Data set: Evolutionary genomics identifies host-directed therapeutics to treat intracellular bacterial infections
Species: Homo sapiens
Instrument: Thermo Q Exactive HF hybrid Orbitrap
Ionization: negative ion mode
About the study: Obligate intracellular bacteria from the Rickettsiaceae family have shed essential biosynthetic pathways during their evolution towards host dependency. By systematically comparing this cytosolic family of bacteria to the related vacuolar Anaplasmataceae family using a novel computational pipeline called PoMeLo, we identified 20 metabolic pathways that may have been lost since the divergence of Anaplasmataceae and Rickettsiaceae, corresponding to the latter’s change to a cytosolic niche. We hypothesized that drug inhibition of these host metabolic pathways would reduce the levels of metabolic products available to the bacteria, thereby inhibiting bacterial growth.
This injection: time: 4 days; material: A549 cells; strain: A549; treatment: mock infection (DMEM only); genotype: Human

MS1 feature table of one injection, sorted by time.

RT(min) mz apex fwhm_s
7.91 112.982 1.3e6 2
7.92 113.008 2.6e6 5
7.92 112.964 2.8e6 3
7.95 91.004 1.3e7 6
7.97 91.004 1.2e7 1
8.00 135.030 6.0e6 3
8.02 237.092 1.7e6 3
8.06 135.030 2.1e7 3
8.07 108.012 1.6e6 2
8.08 217.119 4.7e6 3
8.08 261.029 1.6e6 3
8.08 130.062 1.4e6 2
8.09 135.030 4.0e7 3
8.09 88.040 1.6e6 3
8.09 91.004 1.2e7 9
8.09 91.059 4.0e6 3
8.09 61.988 1.5e6 4
8.09 277.993 1.5e6 4
8.09 281.114 1.3e6 3
8.10 133.014 1.6e7 3
8.10 357.104 7.2e6 3
8.10 203.104 3.5e6 3
8.10 287.052 1.3e6 3
8.11 347.075 4.8e6 4
8.13 61.988 1.4e6 2
8.16 303.084 6.0e6 2
8.25 91.004 1.3e7 3
8.25 170.991 3.9e6 3
8.25 135.030 3.4e6 5
8.25 133.014 1.6e7 2
8.25 110.985 1.3e6 2
8.26 118.051 1.7e7 3
8.26 186.038 1.3e6 4
8.27 347.075 1.4e6 3
8.28 133.014 1.7e7 2
8.30 110.985 3.3e6 2
8.31 245.114 2.2e6 3
8.32 133.014 1.3e7 3
8.32 110.985 3.6e6 6
8.33 91.004 1.1e7 2
8.33 231.099 2.9e6 3
8.37 203.104 2.4e6 3
8.38 177.034 1.3e7 5
8.38 213.011 1.5e6 4
8.39 133.014 2.3e7 3
8.39 96.970 4.0e6 31
8.41 91.004 1.3e7 7
8.41 231.932 8.8e6 16
8.42 418.112 3.1e6 3
8.42 428.141 2.6e6 3
8.54 133.014 1.2e7 3
8.54 91.004 1.0e7 3
8.55 172.089 1.4e7 3
8.58 229.083 1.6e6 3
8.59 91.004 1.3e7 8
8.59 150.093 9.4e7 3
8.59 145.062 2.6e7 3
8.59 149.087 7.7e6 3
8.59 301.194 3.3e6 3
8.59 248.070 2.0e6 3
8.59 296.162 1.5e6 3
8.60 133.014 2.1e7 6
8.60 245.043 4.6e6 3
8.60 165.040 1.5e6 8
8.62 302.101 7.2e6 3
8.64 195.051 3.7e6 4
8.66 104.035 5.7e6 3
8.66 107.054 5.5e6 3
8.66 320.062 6.1e7 4
8.66 302.052 9.0e6 4
8.66 342.044 1.7e6 4
8.66 240.051 1.5e6 4
8.67 641.132 2.7e6 3
8.67 418.039 2.6e6 4
8.69 133.014 8.0e6 2
8.69 490.061 2.1e7 6
8.71 303.012 2.3e6 5
8.72 508.987 1.4e6 3
8.73 138.985 7.6e6 2
8.73 131.046 4.3e6 3
8.73 308.983 1.4e6 3
8.76 149.065 3.2e7 3
8.76 151.077 1.6e6 3
8.76 78.959 1.4e6 5
8.77 148.058 1.3e6 3
8.77 146.046 1.3e8 3
8.77 168.991 2.8e7 5
8.77 96.970 2.2e7 6
8.77 133.014 1.7e7 5
8.77 316.044 8.2e6 3
8.77 128.035 6.1e6 3
8.77 102.056 5.3e6 3
8.77 150.068 1.8e6 3
8.77 319.063 1.8e6 3
8.77 244.023 1.5e6 4
8.78 89.024 1.4e6 14
8.83 338.989 1.2e7 10
8.83 266.968 1.3e6 11
8.84 225.062 1.6e7 3
8.84 179.056 1.9e6 3
8.85 215.033 2.4e6 5
8.87 214.049 5.8e6 3
8.88 91.004 1.3e7 3
8.88 217.083 1.4e6 3
8.92 308.099 2.3e6 6
8.94 378.098 7.6e6 3
8.95 195.051 3.1e6 15
9.01 171.006 8.1e6 4
9.01 341.004 1.6e6 3
9.01 89.024 1.4e6 10
9.01 492.077 1.3e6 3
9.04 478.090 2.4e6 4
9.04 476.075 3.1e6 4
9.05 613.161 6.6e6 3
9.06 306.076 1.3e8 3
9.08 133.014 1.0e7 3
9.08 96.970 5.9e6 3
9.08 346.056 5.3e6 7
9.08 404.053 2.6e6 5
9.08 78.959 1.6e6 2
9.09 474.059 3.7e6 3
9.10 96.970 6.6e6 3
9.11 91.004 1.4e7 11
9.11 488.045 4.3e6 8
9.12 336.973 1.7e6 8
9.13 323.029 8.6e6 5
9.13 78.959 4.2e6 3
9.14 491.011 3.6e6 5
9.15 334.958 3.5e7 5
9.15 78.959 4.4e6 2
9.15 300.997 1.3e6 6
9.18 96.970 8.2e6 5
9.18 166.975 2.6e7 8
9.18 132.030 1.4e7 1
9.18 91.004 1.4e7 3
9.18 78.959 4.6e6 3
9.20 133.014 5.2e6 2
9.21 132.030 3.4e7 3
9.21 396.994 2.7e6 2
9.22 229.012 1.1e7 2
9.22 88.040 1.6e6 2
9.23 96.970 2.8e7 1
9.23 326.989 2.2e6 4
9.24 228.064 2.1e7 4
9.24 168.043 5.9e6 4
9.25 280.036 9.2e6 4
9.26 378.013 3.6e6 4
9.26 475.989 2.6e6 5
9.27 78.959 2.2e7 4
9.27 573.967 1.9e6 5
9.27 96.970 2.4e8 4
9.27 194.946 9.8e7 7
9.27 292.923 3.7e7 9
9.27 176.936 3.1e7 7
9.27 390.900 8.4e6 9
9.27 196.951 1.5e6 5
9.28 142.975 6.1e6 9
9.31 96.970 2.1e8 7
9.31 488.877 2.4e6 9
9.33 78.959 1.8e7 4
9.33 96.987 3.4e6 5
9.37 91.004 1.4e7 6
9.38 96.952 2.6e6 9
9.39 96.988 1.9e6 2
9.42 154.062 3.3e6 4
9.43 96.970 7.3e7 2
9.43 78.959 6.8e6 4
9.46 132.868 1.6e6 14
9.46 96.987 1.4e6 6
9.48 180.148 4.2e6 3
9.49 173.104 7.7e6 2
9.52 91.004 1.5e7 5
9.52 572.080 3.5e6 3
9.53 241.012 2.8e6 2
9.53 338.989 1.4e6 2
9.56 78.959 2.7e6 2
9.57 273.038 2.4e7 3
9.57 371.015 3.6e6 4
9.59 133.014 2.5e6 12
9.59 784.151 1.3e6 3
9.61 78.959 2.5e6 3
9.61 362.051 1.4e6 3
9.63 184.986 6.0e6 13
9.64 258.038 1.5e6 2
9.65 89.024 1.5e6 36
9.66 91.004 1.4e7 6
9.66 231.932 4.8e6 14
9.66 78.959 2.3e6 7
9.66 259.022 5.7e7 4
9.66 519.052 9.3e6 3
9.66 356.999 8.1e6 5
9.66 445.016 3.5e6 4
9.66 454.976 1.5e6 5
9.69 96.970 2.0e7 11
9.72 191.020 2.0e6 13
9.76 662.103 8.3e6 3
9.79 78.959 1.3e6 5
9.81 399.046 2.9e6 3
9.82 231.932 2.8e6 7
9.82 133.014 2.3e6 9
